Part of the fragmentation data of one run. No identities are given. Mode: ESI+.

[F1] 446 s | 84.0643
{56.0502, 100}

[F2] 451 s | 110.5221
{87.0044, 100}; {88.0046, 35};
{97.0098, 17}; {77.9992, 15};
{96.0096, 11}; {72.9376, 9};
{69.0453, 8}; {99.0142, 7};
{56.9654, 5}; {88.0237, 5};
{93.0450, 4}; {60.0451, 3};
{70.0987, 3}; {90.9481, 3};
{70.0657, 3}; {70.0945, 2}

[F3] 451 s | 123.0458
{56.9654, 100}; {79.0183, 62};
{80.0500, 57}; {100.0248, 42};
{95.0495, 39}; {94.0446, 29}

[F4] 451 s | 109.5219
{87.0044, 100}; {77.9992, 13};
{96.0096, 9}; {69.0452, 6};
{72.9376, 5}; {98.0138, 5};
{86.0069, 4}; {90.9480, 3};
{74.9982, 3}; {93.0450, 2}

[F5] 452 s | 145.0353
{121.9662, 100}; {62.9297, 43};
{122.0192, 40}; {103.9560, 10};
{145.0352, 10}; {97.0081, 6};
{78.9974, 3}; {84.9601, 2}

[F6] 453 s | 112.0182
{89.0023, 100}; {98.0075, 55};
{112.0180, 31}; {77.0132, 17};
{97.0102, 8}; {56.9655, 8};
{70.0657, 6}; {68.0079, 4};
{95.0244, 4}

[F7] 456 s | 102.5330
{56.9655, 100}; {79.0184, 49};
{88.0236, 26}; {70.0131, 11}

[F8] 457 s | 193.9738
{135.0440, 100}; {58.0658, 26};
{107.0493, 18}; {170.9577, 4};
{176.0703, 2}

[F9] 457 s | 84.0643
{56.0502, 100}

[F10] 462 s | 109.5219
{87.0044, 100}; {77.9992, 14};
{96.0097, 11}; {69.0453, 5};
{72.9376, 5}; {86.0067, 5};
{98.0138, 4}; {93.0451, 3};
{90.9482, 2}; {67.0548, 2};
{74.9982, 2}

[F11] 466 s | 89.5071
{72.0813, 100}; {61.0290, 11};
{71.3120, 9}; {71.3087, 9};
{52.1647, 6}; {61.6270, 6};
{53.8234, 6}; {70.4206, 6};
{64.7779, 5}

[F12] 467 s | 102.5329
{56.9655, 100}; {79.0183, 42};
{88.0234, 22}; {70.0131, 11};
{97.9920, 2}; {91.0278, 2}

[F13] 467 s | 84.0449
{84.0448, 100}; {56.0502, 21}

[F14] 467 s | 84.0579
{84.0559, 100}; {56.0502, 84};
{57.0709, 4}; {51.0318, 3}

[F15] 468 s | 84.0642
{56.0502, 100}

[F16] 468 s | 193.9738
{135.0439, 100}; {58.0658, 25};
{107.0493, 21}; {176.0703, 4}

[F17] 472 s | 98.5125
{56.9655, 100}; {57.0454, 39};
{70.0656, 12}; {56.0501, 10}

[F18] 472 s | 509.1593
{270.0882, 100}; {227.0699, 17};
{240.0777, 8}; {241.0852, 2}

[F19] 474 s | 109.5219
{87.0044, 100}; {96.0096, 15};
{77.9992, 12}; {98.0138, 8};
{69.0453, 8}; {72.9377, 5};
{86.0067, 4}; {93.0451, 4};
{67.0549, 3}; {74.9981, 3}

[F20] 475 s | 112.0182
{89.0023, 100}; {98.0076, 67};
{112.0181, 27}; {86.0184, 3};
{101.0106, 3}; {88.0051, 3};
{56.9654, 3}; {70.0656, 3};
{78.9643, 3}; {67.0544, 2};
{77.0138, 2}; {79.9584, 2}

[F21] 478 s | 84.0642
{56.0502, 100}

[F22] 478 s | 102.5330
{56.9655, 100}; {79.0184, 35};
{88.0237, 16}; {70.0131, 10}

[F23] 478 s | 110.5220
{87.0044, 100}; {88.0046, 72};
{97.0098, 45}; {69.0453, 12};
{77.9992, 10}; {96.0096, 9};
{72.9377, 7}; {99.0135, 6};
{70.0656, 4}; {90.9481, 4};
{78.9994, 4}; {56.9654, 4};
{93.0449, 3}; {60.0451, 2};
{83.0607, 2}

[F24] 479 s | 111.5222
{88.0046, 100}; {97.0098, 52};
{98.0076, 41}; {89.0023, 27};
{70.0656, 6}; {78.9995, 5};
{58.0260, 5}; {70.0532, 5}

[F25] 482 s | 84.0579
{84.0560, 100}; {56.0502, 50}

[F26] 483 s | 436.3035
{324.1783, 100}; {212.0518, 23};
{322.7272, 23}; {56.9855, 22};
{171.8045, 21}; {411.1101, 18}

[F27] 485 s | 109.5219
{87.0044, 100}; {77.9991, 13};
{69.0452, 13}; {96.0096, 12};
{98.0139, 11}; {86.0068, 6};
{90.9478, 4}; {93.0450, 4};
{72.9376, 4}; {67.0548, 4};
{74.9981, 4}

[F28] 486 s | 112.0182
{89.0024, 100}; {98.0076, 59};
{112.0180, 22}; {79.9970, 6};
{88.0047, 3}; {97.0098, 3};
{100.0139, 2}; {101.0112, 2}

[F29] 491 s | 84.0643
{56.0502, 100}

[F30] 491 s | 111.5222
{88.0046, 100}; {97.0098, 62};
{89.0024, 55}; {98.0077, 22};
{78.9993, 4}; {70.0654, 4};
{100.0140, 4}; {70.0406, 3};
{85.9380, 2}

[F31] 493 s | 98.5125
{57.0455, 100}; {56.9654, 72};
{70.0655, 19}; {81.0704, 16}

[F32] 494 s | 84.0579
{84.0561, 100}; {56.0502, 59};
{63.9336, 3}

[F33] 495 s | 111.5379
{88.0047, 100}; {97.0098, 61};
{89.0024, 60}; {98.0075, 33};
{78.9993, 5}; {95.0244, 3};
{57.9355, 2}; {70.0661, 2}

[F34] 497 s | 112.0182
{89.0023, 100}; {98.0076, 56};
{112.0181, 28}; {88.0045, 5};
{79.9970, 5}; {101.0111, 3};
{107.0128, 3}; {59.9310, 2};
{100.0118, 2}

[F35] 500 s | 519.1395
{299.0611, 100}; {91.0577, 49};
{167.0552, 41}; {149.0449, 29};
{73.0474, 28}; {344.9758, 27};
{283.0295, 22}; {415.0354, 20};
{266.9983, 18}; {114.0735, 16};
{281.0506, 14}; {225.0428, 13};
{239.0952, 7}; {359.0277, 7};
{190.0717, 7}; {367.9924, 5};
{322.0776, 4}; {223.0627, 2};
{221.0839, 2}

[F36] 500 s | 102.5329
{56.9655, 100}; {79.0183, 33};
{88.0235, 18}; {70.0131, 11};
{59.0611, 4}; {60.0450, 3};
{73.0442, 2}; {60.0642, 2}

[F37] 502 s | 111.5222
{88.0046, 100}; {97.0098, 61};
{89.0023, 51}; {98.0076, 24};
{70.0658, 7}; {100.0143, 4};
{106.0150, 4}; {78.9993, 4};
{69.0703, 2}

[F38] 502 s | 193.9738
{135.0440, 100}; {58.0658, 26};
{107.0494, 16}; {176.0697, 2}

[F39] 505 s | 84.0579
{84.0560, 100}; {56.0502, 54};
{50.0295, 3}; {69.0579, 3}

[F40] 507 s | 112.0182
{89.0023, 100}; {98.0075, 55};
{112.0181, 29}; {88.0046, 5};
{79.9971, 5}; {101.0109, 4};
{97.0101, 4}; {100.0110, 3};
{107.0126, 2}

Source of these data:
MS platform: Q Exactive Plus
Preparation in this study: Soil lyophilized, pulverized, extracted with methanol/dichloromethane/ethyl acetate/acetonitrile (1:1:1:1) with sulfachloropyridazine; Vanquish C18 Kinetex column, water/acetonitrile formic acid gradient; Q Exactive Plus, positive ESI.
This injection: setting: city: Coos Bay; material: backyard soil; method: C18 reverse phase, positive mode, Q Exactive Plus; extract: methanol/dichloromethane/ethyl acetate/acetonitrile 1:1:1:1; state: OR
Dataset: Universtiy of Oklahoma USA soils 2019
